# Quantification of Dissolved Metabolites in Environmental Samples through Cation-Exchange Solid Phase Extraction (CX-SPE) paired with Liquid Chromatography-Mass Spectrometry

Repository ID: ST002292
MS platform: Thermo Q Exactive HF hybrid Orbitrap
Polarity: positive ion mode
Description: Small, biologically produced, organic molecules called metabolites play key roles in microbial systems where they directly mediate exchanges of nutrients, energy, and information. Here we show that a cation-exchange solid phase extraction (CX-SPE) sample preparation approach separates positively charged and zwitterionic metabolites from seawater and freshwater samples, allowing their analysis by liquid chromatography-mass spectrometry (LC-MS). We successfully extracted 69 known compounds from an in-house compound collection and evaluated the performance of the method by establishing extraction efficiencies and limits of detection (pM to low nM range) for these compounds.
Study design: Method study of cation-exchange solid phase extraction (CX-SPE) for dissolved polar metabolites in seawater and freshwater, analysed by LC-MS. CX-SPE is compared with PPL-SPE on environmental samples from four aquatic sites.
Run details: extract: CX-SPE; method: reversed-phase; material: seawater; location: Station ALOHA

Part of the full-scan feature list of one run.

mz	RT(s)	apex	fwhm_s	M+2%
202.043	463	1.2e5	5	-
453.135	463	1.1e5	2	-
384.040	463	1.0e5	6	-
455.631	463	1.0e5	2	-
286.094	463	9.5e4	4	-
391.065	463	9.3e4	4	-
293.168	463	9.0e4	6	-
218.084	463	7.8e4	2	-
341.600	463	3.8e5	3	-
222.493	463	3.7e5	2	-
182.027	463	3.6e5	3	-
213.277	463	3.3e5	2	-
286.073	463	3.1e5	4	-
315.095	463	2.9e5	4	-
369.101	463	2.8e5	3	-
159.026	463	1.9e5	2	-
367.106	463	1.7e5	2	-
214.321	463	1.6e5	3	-
491.109	463	1.5e5	3	-
341.615	463	1.3e5	2	-
209.578	463	1.3e5	6	-
356.092	463	1.2e5	2	-
371.085	463	1.2e5	5	-
324.032	463	1.1e5	6	-
91.042	463	1.1e5	2	-
455.129	463	1.0e5	3	-
247.096	463	1.0e5	3	-
159.025	463	9.9e4	3	-
421.110	463	9.4e4	3	-
362.113	464	4.4e5	3	-
466.659	464	4.4e5	2	-
317.091	464	3.6e5	4	-
271.096	464	3.5e5	3	-
501.095	464	2.7e5	4	-
462.154	464	2.4e5	2	-
453.627	464	2.4e5	2	-
287.071	464	2.1e5	4	-
343.090	464	1.9e5	4	-
180.544	464	1.5e5	6	-
371.070	464	1.5e5	4	-
373.099	464	1.4e5	2	-
295.601	464	1.4e5	4	-
216.561	464	1.3e5	5	-
198.046	464	1.3e5	4	-
246.058	464	1.2e5	5	-
341.016	464	9.7e4	6	-
444.199	464	9.3e4	4	-
552.151	464	5.1e5	3	-
714.178	464	4.8e5	3	39
391.284	464	4.7e5	1	-
255.101	464	4.4e5	3	-
447.347	464	4.2e5	1	-
259.147	464	4.0e5	7	-
298.042	464	3.7e5	5	-
724.207	464	3.6e5	3	-
489.147	464	3.0e5	3	-
281.078	464	2.8e5	3	-
372.063	464	2.5e5	7	-
487.151	464	2.3e5	3	-
119.062	464	2.2e5	3	-
345.086	464	2.2e5	4	-
255.116	464	2.2e5	3	-
380.631	464	2.2e5	4	-
355.612	464	2.0e5	3	-
450.083	464	1.8e5	4	-
348.609	464	1.8e5	3	-
159.011	464	1.7e5	3	-
331.615	464	1.6e5	4	-
404.583	464	1.6e5	5	-
180.573	464	1.5e5	7	-
296.038	464	1.5e5	5	-
170.027	464	1.4e5	6	-
330.059	464	1.4e5	5	-
283.095	464	1.3e5	5	-
449.656	464	1.3e5	2	-
617.665	464	1.2e5	3	-
661.727	464	1.2e5	2	-
213.858	464	1.1e5	4	-
316.053	464	1.1e5	5	-
197.565	464	1.1e5	2	-
261.112	464	1.0e5	6	-
312.943	464	1.0e5	7	-
296.000	464	9.7e4	4	-
303.589	464	9.2e4	2	-
295.003	464	9.0e4	5	-
357.079	464	8.6e4	3	-
142.000	464	8.3e4	2	-
283.073	464	4.2e5	3	-
267.099	464	4.1e5	4	-
189.065	464	4.1e5	7	-
233.063	464	3.5e5	4	-
254.574	464	2.8e5	5	-
222.494	464	2.7e5	3	-
364.118	464	2.1e5	5	-
354.033	464	1.9e5	5	-
329.040	464	1.8e5	7	-
201.043	464	1.7e5	5	-
147.035	464	1.4e5	5	-
263.579	464	1.4e5	4	-
354.089	464	1.3e5	6	-
506.110	464	1.1e5	4	-
255.138	464	1.1e5	5	-
195.550	464	1.0e5	5	-
254.579	464	9.9e4	5	-
213.280	464	9.8e4	2	-
331.037	464	9.2e4	6	-
218.559	464	8.4e4	3	-
197.549	464	8.2e4	3	-
249.149	464	8.1e4	6	-
295.105	465	3.7e5	4	-
188.561	465	3.5e5	7	-
445.108	465	2.1e5	3	-
288.071	465	1.4e5	3	-
382.043	465	1.4e5	6	-
343.061	465	1.3e5	4	-
303.076	465	1.1e5	6	-
213.797	465	1.0e5	3	-
185.559	465	9.5e4	1	-
295.227	465	7.8e4	5	-
209.573	465	3.5e5	6	-
200.045	465	2.7e5	5	-
200.586	465	1.9e5	6	-
197.046	465	1.7e5	5	-
254.118	465	1.5e5	4	-
261.562	465	1.4e5	3	-
168.546	465	1.2e5	5	-
466.633	465	1.2e5	2	-
255.011	465	1.2e5	6	-
359.095	465	1.1e5	2	-
398.109	465	1.1e5	4	-
233.081	465	1.1e5	6	-
281.577	465	8.6e4	4	-
323.046	465	8.4e4	3	-
183.989	465	7.9e4	7	-
262.049	465	4.2e5	6	-
237.000	465	2.4e5	6	-
195.050	465	2.3e5	6	-
314.089	465	1.6e5	5	-
255.065	465	1.5e5	4	-
283.006	465	1.4e5	7	-
252.045	465	1.1e5	5	-
502.099	465	1.0e5	4	-
184.133	465	7.9e4	45	-
249.185	466	1.9e5	3	-
321.049	466	1.5e5	6	-
159.560	466	9.7e4	7	-
318.555	466	9.6e4	2	-
210.572	466	1.9e5	6	-
348.274	466	1.6e5	5	-
251.107	466	1.4e5	3	-
297.112	466	1.2e5	3	-
228.062	466	1.1e5	8	-
287.128	466	1.0e5	15	-
251.146	466	8.4e4	2	-
203.106	466	3.0e5	5	-
279.102	466	1.1e5	3	-
225.058	466	8.9e4	2	-
317.175	466	8.3e4	8	-
124.041	466	1.0e5	3	-
137.988	466	9.1e4	20	-
194.552	466	7.9e4	2	-
184.170	467	4.1e5	48	-
253.086	467	2.6e5	8	-
395.095	467	1.3e5	3	-
176.013	467	1.0e5	67	-
187.112	467	8.7e4	3	-
99.532	467	8.1e4	27	-
350.175	467	7.9e4	9	-
277.155	467	1.8e5	3	-
277.018	467	1.7e5	12	-
208.079	467	2.2e5	3	-
298.144	467	1.9e5	3	-
180.039	467	1.2e5	2	-
239.586	467	1.1e5	3	-
209.557	467	8.5e4	2	-
217.089	468	2.7e5	8	-
124.041	468	1.2e5	3	-
141.959	468	8.0e4	88	-
227.146	468	8.7e4	16	-
217.122	468	2.3e5	13	-
235.133	468	1.9e5	4	-
258.206	468	1.7e5	3	-
315.149	469	1.2e5	12	-
245.117	469	2.2e5	6	-
285.185	469	1.2e5	4	-
152.995	470	2.0e5	334	-
275.074	470	1.2e5	3	-
261.185	470	1.9e5	4	-
217.162	470	1.8e5	25	-
278.011	470	1.2e5	11	-
243.174	470	9.3e4	3	-
279.592	470	8.9e4	3	-
270.152	470	3.6e5	9	-
303.170	470	8.5e4	3	-
232.170	471	1.3e5	9	-
241.123	471	1.2e5	3	-
181.065	471	9.9e4	3	-
225.091	472	1.9e5	3	-
465.137	472	1.7e5	2	-
236.201	472	1.1e5	5	-
